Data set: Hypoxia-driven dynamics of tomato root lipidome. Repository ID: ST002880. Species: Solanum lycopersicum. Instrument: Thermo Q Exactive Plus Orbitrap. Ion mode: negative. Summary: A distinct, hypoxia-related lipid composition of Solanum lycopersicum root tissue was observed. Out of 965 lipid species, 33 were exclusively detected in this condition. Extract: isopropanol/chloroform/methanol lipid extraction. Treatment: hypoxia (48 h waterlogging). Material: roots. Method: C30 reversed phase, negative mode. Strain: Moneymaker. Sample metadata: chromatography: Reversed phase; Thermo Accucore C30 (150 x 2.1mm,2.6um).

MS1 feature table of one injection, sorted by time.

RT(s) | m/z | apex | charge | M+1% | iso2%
68 | 392.094 | 3.3e5 | - | - | -
68 | 243.160 | 3.0e5 | - | - | -
68 | 387.287 | 2.9e5 | - | - | -
68 | 393.102 | 2.7e5 | - | - | -
68 | 257.176 | 2.5e5 | - | - | -
68 | 296.150 | 2.3e5 | - | - | -
68 | 331.149 | 2.2e5 | - | - | -
68 | 399.202 | 2.2e5 | - | - | -
68 | 343.213 | 1.8e5 | - | - | -
68 | 207.138 | 1.7e5 | - | - | -
68 | 361.164 | 1.6e5 | - | - | -
68 | 325.166 | 1.6e5 | - | - | -
68 | 225.149 | 1.4e5 | - | - | -
68 | 213.149 | 1.3e5 | - | - | -
68 | 329.197 | 1.2e5 | - | - | -
68 | 211.133 | 1.1e5 | - | - | -
68 | 287.223 | 1.1e5 | - | - | -
68 | 287.186 | 1.1e5 | - | - | -
68 | 318.192 | 1.0e5 | - | - | -
68 | 283.192 | 1.0e5 | - | - | -
68 | 337.202 | 9.2e4 | - | - | -
68 | 245.176 | 7.9e4 | - | - | -
68 | 224.093 | 7.4e4 | - | - | -
70 | 357.228 | 4.7e5 | 1 | 20 | -
70 | 201.149 | 4.3e5 | - | - | -
70 | 454.018 | 3.9e5 | - | - | -
70 | 194.081 | 3.4e5 | - | - | -
70 | 242.082 | 2.5e5 | - | - | -
70 | 249.149 | 2.5e5 | - | - | -
70 | 195.138 | 2.5e5 | - | - | -
70 | 355.213 | 2.2e5 | 1 | 20 | -
70 | 223.170 | 2.2e5 | - | - | -
70 | 605.406 | 1.7e5 | - | - | -
70 | 418.041 | 1.6e5 | - | - | -
70 | 307.191 | 1.6e5 | - | - | -
70 | 281.176 | 1.5e5 | - | - | -
70 | 271.191 | 1.4e5 | - | - | -
70 | 428.070 | 1.2e5 | - | - | -
70 | 285.207 | 1.2e5 | - | - | -
70 | 215.165 | 1.2e5 | - | - | -
70 | 322.166 | 1.1e5 | - | - | -
70 | 313.239 | 1.0e5 | - | - | -
70 | 268.156 | 7.9e4 | - | - | -
70 | 259.192 | 7.9e4 | - | - | -
70 | 132.899 | 7.0e4 | - | - | -
70 | 341.233 | 6.7e4 | - | - | -
70 | 243.196 | 6.3e4 | - | - | -
72 | 163.839 | 4.6e5 | - | - | -
72 | 165.836 | 3.6e5 | - | - | -
72 | 122.897 | 3.5e5 | - | - | -
72 | 257.819 | 3.1e5 | - | - | -
72 | 136.890 | 3.0e5 | - | - | -
72 | 170.832 | 3.0e5 | - | - | -
72 | 319.817 | 2.9e5 | - | - | -
72 | 205.839 | 2.8e5 | - | - | -
72 | 239.067 | 2.2e5 | - | - | -
72 | 278.025 | 1.9e5 | - | - | -
72 | 303.973 | 1.9e5 | - | - | -
72 | 160.841 | 1.9e5 | - | - | -
72 | 172.829 | 1.4e5 | - | - | -
72 | 155.864 | 1.4e5 | - | - | -
72 | 169.862 | 1.4e5 | - | - | -
72 | 135.893 | 1.3e5 | - | - | -
72 | 293.101 | 1.2e5 | - | - | -
72 | 259.816 | 1.1e5 | - | - | -
72 | 293.870 | 9.9e4 | - | - | -
72 | 325.239 | 8.2e4 | - | - | -
72 | 456.146 | 7.7e4 | - | - | -
72 | 397.148 | 7.7e4 | - | - | -
72 | 288.031 | 6.8e4 | - | - | -
72 | 171.860 | 6.7e4 | - | - | -
72 | 174.828 | 6.4e4 | - | - | -
72 | 430.067 | 6.2e4 | - | - | -
73 | 255.160 | 5.1e5 | 1 | 15 | -
73 | 688.370 | 4.3e5 | 1 | 31 | -
73 | 369.153 | 4.1e5 | 1 | 18 | -
73 | 207.836 | 2.5e5 | - | - | -
73 | 237.149 | 2.3e5 | 1 | 23 | -
73 | 179.891 | 2.2e5 | - | - | -
73 | 291.137 | 1.9e5 | - | - | -
73 | 168.835 | 1.9e5 | - | - | -
73 | 672.379 | 1.8e5 | - | - | -
73 | 132.867 | 1.2e5 | - | - | -
73 | 181.888 | 7.4e4 | - | - | -
73 | 563.319 | 6.8e4 | - | - | -
75 | 789.382 | 3.6e5 | - | - | -
75 | 519.052 | 3.0e5 | - | - | -
75 | 457.183 | 2.4e5 | - | - | -
75 | 509.164 | 2.0e5 | - | - | -
75 | 539.110 | 1.9e5 | - | - | -
75 | 521.049 | 1.5e5 | - | - | -
75 | 686.395 | 1.4e5 | 1 | 49 | -
75 | 493.105 | 9.0e4 | 1 | 39 | -
75 | 134.864 | 7.6e4 | - | - | -
75 | 529.081 | 7.6e4 | - | - | -
75 | 314.766 | 7.0e4 | - | - | -
76 | 163.896 | 1.2e5 | - | - | -
76 | 173.868 | 6.4e4 | - | - | -
78 | 190.928 | 3.1e5 | - | - | -
83 | 421.227 | 1.2e5 | - | - | -
84 | 315.254 | 6.9e4 | - | - | -
85 | 353.200 | 1.3e5 | 1 | 19 | -
85 | 454.130 | 1.2e5 | 1 | 25 | -
85 | 265.163 | 8.3e4 | - | - | -
87 | 286.051 | 6.8e4 | - | - | -
88 | 302.046 | 5.3e5 | 1 | 12 | -
88 | 350.046 | 3.1e5 | 1 | 19 | -
88 | 258.057 | 8.9e4 | - | - | -
89 | 257.049 | 3.6e5 | 1 | 10 | -
89 | 305.049 | 1.2e5 | - | - | -
90 | 359.208 | 1.7e5 | - | - | -
90 | 180.973 | 1.2e5 | - | - | -
90 | 540.116 | 9.5e4 | - | - | -
90 | 134.920 | 6.7e4 | - | - | -
92 | 113.023 | 1.1e5 | - | - | -
92 | 112.003 | 7.3e4 | - | - | -
92 | 397.226 | 7.2e4 | - | - | -
93 | 142.928 | 4.1e5 | - | - | -
95 | 688.374 | 4.4e5 | 1 | 34 | -
95 | 305.216 | 4.3e5 | - | - | -
95 | 100.924 | 3.7e5 | - | - | -
95 | 101.932 | 2.8e5 | - | - | -
95 | 441.177 | 1.5e5 | - | - | -
95 | 423.275 | 8.9e4 | - | - | -
95 | 277.145 | 7.8e4 | - | - | -
95 | 115.915 | 7.2e4 | - | - | -
96 | 325.184 | 4.9e5 | 1 | 19 | 8
96 | 117.918 | 3.2e5 | - | - | -
96 | 295.228 | 2.9e5 | 1 | 21 | -
96 | 562.315 | 2.5e5 | - | - | -
96 | 271.064 | 1.8e5 | - | - | -
96 | 249.150 | 1.3e5 | - | - | -
96 | 134.921 | 9.9e4 | - | - | -
96 | 112.945 | 9.5e4 | - | - | -
96 | 341.233 | 8.2e4 | - | - | -
96 | 440.151 | 7.1e4 | - | - | -
96 | 229.181 | 7.0e4 | - | - | -
98 | 233.154 | 4.5e5 | - | - | -
98 | 474.263 | 2.9e5 | - | - | -
99 | 115.879 | 6.9e4 | - | - | -
100 | 309.174 | 2.3e5 | 1 | 13 | -
100 | 316.062 | 2.1e5 | 1 | 15 | -
100 | 160.978 | 8.3e4 | - | - | -
100 | 146.937 | 7.7e4 | - | - | -
100 | 115.915 | 7.1e4 | - | - | -
101 | 113.925 | 5.2e5 | - | - | -
101 | 133.922 | 4.0e5 | - | - | -
101 | 292.204 | 1.5e5 | - | - | -
101 | 475.266 | 8.6e4 | - | - | -
101 | 234.158 | 7.5e4 | - | - | -
101 | 176.912 | 6.8e4 | - | - | -
103 | 351.091 | 7.4e4 | 1 | 28 | -
104 | 160.973 | 1.7e5 | 1 | 9 | -
104 | 115.915 | 7.8e4 | - | - | -
104 | 187.941 | 6.9e4 | - | - | -
104 | 117.918 | 2.9e5 | - | - | -
104 | 235.926 | 2.2e5 | - | - | -
104 | 130.928 | 1.8e5 | - | - | -
104 | 115.960 | 7.3e4 | - | - | -
104 | 144.979 | 6.1e4 | - | - | -
105 | 114.933 | 3.3e5 | - | - | -
105 | 297.171 | 1.1e5 | - | - | -
105 | 158.990 | 7.7e4 | - | - | -
106 | 142.928 | 5.6e5 | - | - | -
106 | 131.914 | 4.7e5 | - | - | -
106 | 221.154 | 4.2e5 | 1 | 19 | -
106 | 100.924 | 4.1e5 | - | - | -
106 | 160.917 | 2.6e5 | - | - | -
106 | 144.928 | 7.6e4 | - | - | -
107 | 117.935 | 3.4e5 | - | - | -
107 | 293.212 | 2.5e5 | 1 | 27 | -
107 | 438.135 | 9.0e4 | 1 | 28 | -
107 | 291.160 | 8.0e4 | - | - | -
108 | 101.923 | 1.2e5 | - | - | -
108 | 380.093 | 6.5e4 | - | - | -
110 | 112.946 | 9.1e4 | - | - | -
110 | 112.988 | 8.5e4 | - | - | -
110 | 115.879 | 6.5e4 | - | - | -
111 | 117.918 | 3.1e5 | - | - | -
112 | 113.023 | 1.3e5 | - | - | -
112 | 144.916 | 7.4e4 | - | - | -
112 | 144.980 | 6.5e4 | - | - | -
113 | 112.980 | 9.3e4 | - | - | -
114 | 100.924 | 4.3e5 | - | - | -
114 | 101.940 | 2.7e5 | - | - | -
114 | 134.921 | 9.9e4 | - | - | -
114 | 113.022 | 8.6e4 | - | - | -
114 | 146.937 | 7.8e4 | - | - | -
114 | 144.917 | 7.2e4 | - | - | -
114 | 144.865 | 6.7e4 | - | - | -
117 | 112.980 | 7.4e4 | - | - | -
117 | 144.916 | 6.4e4 | - | - | -
118 | 117.918 | 2.4e5 | - | - | -
118 | 100.924 | 3.7e5 | - | - | -
120 | 112.980 | 6.6e4 | - | - | -
120 | 113.023 | 1.1e5 | - | - | -
120 | 115.959 | 6.4e4 | - | - | -
121 | 112.988 | 7.4e4 | - | - | -
121 | 306.219 | 7.8e4 | - | - | -
123 | 565.334 | 3.2e5 | 1 | 21 | -
123 | 117.918 | 3.0e5 | - | - | -
123 | 526.315 | 1.5e5 | - | - | -
123 | 112.980 | 7.5e4 | - | - | -
123 | 115.915 | 7.0e4 | - | - | -
124 | 259.901 | 6.3e4 | - | - | -
126 | 100.924 | 4.5e5 | - | - | -
126 | 117.918 | 2.8e5 | - | - | -
126 | 101.923 | 1.2e5 | - | - | -
126 | 144.916 | 7.7e4 | - | - | -
127 | 438.263 | 1.7e5 | - | - | -
130 | 250.145 | 1.6e5 | 1 | 18 | -
130 | 100.924 | 4.0e5 | - | - | -
130 | 146.937 | 7.0e4 | - | - | -
130 | 115.879 | 6.7e4 | - | - | -
131 | 113.925 | 4.7e5 | - | - | -
131 | 144.866 | 7.0e4 | - | - | -
131 | 571.289 | 1.5e5 | - | - | -
132 | 144.916 | 7.1e4 | - | - | -
133 | 144.928 | 7.5e4 | - | - | -
133 | 115.915 | 6.5e4 | - | - | -
133 | 118.931 | 6.2e4 | - | - | -
134 | 113.925 | 4.7e5 | - | - | -
134 | 231.931 | 1.6e5 | - | - | -
134 | 146.937 | 8.3e4 | - | - | -
135 | 144.978 | 6.9e4 | - | - | -
137 | 144.916 | 7.0e4 | - | - | -
137 | 115.915 | 6.5e4 | - | - | -
137 | 383.187 | 4.2e5 | 1 | 26 | 5
137 | 117.918 | 3.1e5 | - | - | -
137 | 497.179 | 1.2e5 | 1 | 29 | -
138 | 101.923 | 1.1e5 | - | - | -
139 | 113.023 | 8.4e4 | - | - | -
139 | 115.960 | 6.4e4 | 1 | 17 | -
140 | 112.946 | 7.2e4 | - | - | -
140 | 115.880 | 6.6e4 | - | - | -
140 | 146.937 | 7.5e4 | - | - | -
140 | 144.867 | 6.6e4 | - | - | -
143 | 113.023 | 1.1e5 | - | - | -
143 | 112.981 | 7.2e4 | - | - | -
144 | 117.918 | 2.7e5 | - | - | -
146 | 117.918 | 2.9e5 | - | - | -
146 | 146.927 | 1.5e5 | - | - | -
146 | 299.096 | 1.0e5 | - | - | -
146 | 144.916 | 7.0e4 | - | - | -
146 | 112.980 | 6.7e4 | - | - | -
146 | 115.915 | 6.5e4 | - | - | -
146 | 100.924 | 4.0e5 | - | - | -
146 | 319.231 | 1.4e5 | - | - | -
146 | 113.023 | 1.0e5 | - | - | -
146 | 144.978 | 6.6e4 | - | - | -
148 | 117.935 | 3.7e5 | - | - | -
148 | 115.878 | 6.4e4 | - | - | -
148 | 112.988 | 7.0e4 | - | - | -
149 | 483.273 | 9.4e4 | - | - | -
149 | 144.865 | 6.6e4 | - | - | -
149 | 433.236 | 6.4e4 | - | - | -
150 | 206.972 | 1.0e5 | - | - | -
151 | 339.200 | 2.4e5 | 1 | 21 | -
151 | 337.206 | 8.7e4 | 1 | 19 | -
151 | 112.945 | 8.0e4 | - | - | -
153 | 115.915 | 6.3e4 | - | - | -
153 | 113.023 | 9.9e4 | - | - | -
154 | 117.918 | 2.7e5 | - | - | -
154 | 100.924 | 3.9e5 | - | - | -
156 | 112.945 | 8.6e4 | - | - | -
156 | 112.988 | 8.3e4 | - | - | -
156 | 328.098 | 8.1e4 | 1 | 25 | -
156 | 134.921 | 1.0e5 | - | - | -
157 | 113.024 | 8.5e4 | - | - | -
157 | 112.980 | 7.6e4 | - | - | -
157 | 344.093 | 2.7e5 | - | - | -
159 | 115.879 | 6.5e4 | - | - | -
159 | 171.946 | 1.8e5 | - | - | -
159 | 585.305 | 8.8e4 | - | - | -
159 | 129.935 | 6.9e4 | - | - | -
160 | 144.928 | 7.7e4 | - | - | -
161 | 142.928 | 5.7e5 | - | - | -
161 | 100.925 | 3.9e5 | - | - | -
161 | 133.922 | 3.7e5 | - | - | -
161 | 117.918 | 3.2e5 | - | - | -
161 | 542.337 | 1.2e5 | - | - | -
161 | 146.937 | 7.7e4 | - | - | -
161 | 144.916 | 7.0e4 | - | - | -
161 | 144.866 | 6.8e4 | - | - | -
163 | 113.988 | 2.8e5 | - | - | -
163 | 241.913 | 1.8e5 | - | - | -
163 | 566.346 | 1.6e5 | 1 | 33 | 10
163 | 174.925 | 1.1e5 | 1 | 20 | -
163 | 113.023 | 1.0e5 | - | - | -
164 | 115.915 | 6.9e4 | - | - | -
165 | 112.980 | 8.1e4 | - | - | -
165 | 117.918 | 3.1e5 | - | - | -
166 | 144.917 | 6.8e4 | - | - | -
169 | 101.932 | 2.9e5 | - | - | -
169 | 190.920 | 2.6e5 | - | - | -
169 | 436.120 | 7.1e4 | 1 | 27 | -
169 | 115.915 | 6.7e4 | - | - | -
169 | 146.937 | 6.3e4 | - | - | -
169 | 478.294 | 9.0e4 | - | - | -
169 | 112.945 | 7.9e4 | - | - | -
169 | 144.866 | 7.5e4 | - | - | -
170 | 115.879 | 6.7e4 | - | - | -
170 | 101.940 | 2.8e5 | - | - | -
170 | 381.232 | 6.2e4 | 1 | 18 | -
172 | 100.925 | 4.0e5 | - | - | -
172 | 112.980 | 7.7e4 | - | - | -
172 | 144.916 | 7.6e4 | - | - | -
172 | 115.915 | 7.5e4 | - | - | -
173 | 117.935 | 3.7e5 | - | - | -
174 | 574.394 | 4.6e5 | 1 | 21 | 4
174 | 572.384 | 1.1e5 | - | - | -
174 | 113.023 | 1.0e5 | - | - | -
174 | 148.918 | 9.7e4 | - | - | -
174 | 134.921 | 9.7e4 | - | - | -
176 | 100.925 | 4.0e5 | - | - | -
176 | 444.125 | 1.1e5 | - | - | -
177 | 112.980 | 7.8e4 | - | - | -
177 | 115.915 | 7.2e4 | - | - | -
177 | 497.289 | 6.5e4 | 1 | 30 | -
178 | 112.981 | 7.1e4 | - | - | -
180 | 100.925 | 4.1e5 | - | - | -
180 | 160.934 | 9.7e4 | - | - | -
181 | 117.918 | 2.9e5 | - | - | -
181 | 144.928 | 7.7e4 | - | - | -
182 | 113.925 | 5.0e5 | - | - | -
182 | 118.931 | 7.1e4 | - | - | -
182 | 115.915 | 7.1e4 | - | - | -
182 | 187.926 | 1.3e5 | - | - | -
182 | 473.283 | 6.7e4 | 1 | 25 | -
182 | 287.904 | 6.2e4 | - | - | -
183 | 257.212 | 6.6e4 | - | - | -
183 | 484.332 | 1.9e5 | - | - | -
185 | 115.880 | 6.8e4 | - | - | -
185 | 117.918 | 2.9e5 | - | - | -
185 | 163.921 | 7.3e4 | - | - | -
185 | 115.915 | 7.2e4 | - | - | -
185 | 132.915 | 6.5e4 | - | - | -
186 | 113.925 | 5.0e5 | - | - | -
186 | 131.914 | 4.2e5 | - | - | -
186 | 146.921 | 3.0e5 | - | - | -
186 | 191.919 | 7.9e4 | - | - | -
186 | 115.959 | 7.4e4 | - | - | -
186 | 210.916 | 6.2e4 | - | - | -
186 | 101.923 | 1.3e5 | - | - | -
186 | 146.930 | 1.0e5 | - | - | -
186 | 102.930 | 7.6e4 | - | - | -
187 | 295.228 | 5.1e5 | 1 | 20 | -
187 | 100.924 | 4.4e5 | - | - | -
187 | 101.940 | 2.9e5 | - | - | -
187 | 213.918 | 1.8e5 | - | - | -
189 | 163.896 | 1.7e5 | - | - | -
190 | 100.924 | 3.9e5 | - | - | -
190 | 322.214 | 1.8e5 | 1 | 12 | -
190 | 524.299 | 6.5e4 | 1 | 33 | -
192 | 266.184 | 8.3e4 | - | - | -
193 | 144.916 | 7.4e4 | - | - | -
194 | 115.879 | 6.7e4 | - | - | -
194 | 265.181 | 4.7e5 | - | - | -
194 | 555.350 | 2.3e5 | - | - | -
194 | 144.928 | 7.5e4 | - | - | -
194 | 144.866 | 6.9e4 | - | - | -
194 | 112.988 | 6.2e4 | - | - | -
196 | 409.236 | 6.1e4 | - | - | -
197 | 113.023 | 8.8e4 | - | - | -
197 | 257.908 | 5.3e5 | - | - | -
197 | 117.935 | 4.1e5 | - | - | -
197 | 144.916 | 7.5e4 | - | - | -
199 | 117.918 | 2.7e5 | - | - | -
200 | 119.931 | 6.7e4 | - | - | -
200 | 115.915 | 6.6e4 | - | - | -
200 | 100.925 | 4.0e5 | - | - | -
200 | 144.916 | 7.3e4 | - | - | -
201 | 113.023 | 8.0e4 | - | - | -
201 | 117.918 | 2.6e5 | - | - | -
202 | 467.297 | 1.7e5 | - | - | -
203 | 114.933 | 2.7e5 | - | - | -
203 | 117.918 | 2.7e5 | - | - | -
203 | 144.928 | 7.7e4 | - | - | -
204 | 133.922 | 3.6e5 | - | - | -
204 | 100.924 | 3.8e5 | - | - | -
204 | 101.940 | 2.4e5 | - | - | -
205 | 113.925 | 4.9e5 | - | - | -
205 | 114.933 | 2.8e5 | - | - | -
205 | 144.979 | 6.7e4 | - | - | -
205 | 134.921 | 9.9e4 | - | - | -
205 | 200.851 | 8.0e4 | - | - | -
207 | 115.915 | 6.3e4 | - | - | -
210 | 144.917 | 6.8e4 | - | - | -
210 | 113.925 | 4.9e5 | - | - | -
210 | 146.938 | 7.9e4 | - | - | -
211 | 406.145 | 1.5e5 | - | - | -
211 | 113.023 | 1.1e5 | - | - | -
211 | 115.960 | 6.9e4 | - | - | -
213 | 115.916 | 6.2e4 | - | - | -
213 | 117.918 | 2.7e5 | - | - | -
214 | 490.128 | 7.6e4 | - | - | -
214 | 146.922 | 1.3e5 | - | - | -
215 | 293.212 | 7.3e4 | - | - | -
218 | 114.933 | 2.6e5 | - | - | -
218 | 100.924 | 4.2e5 | - | - | -
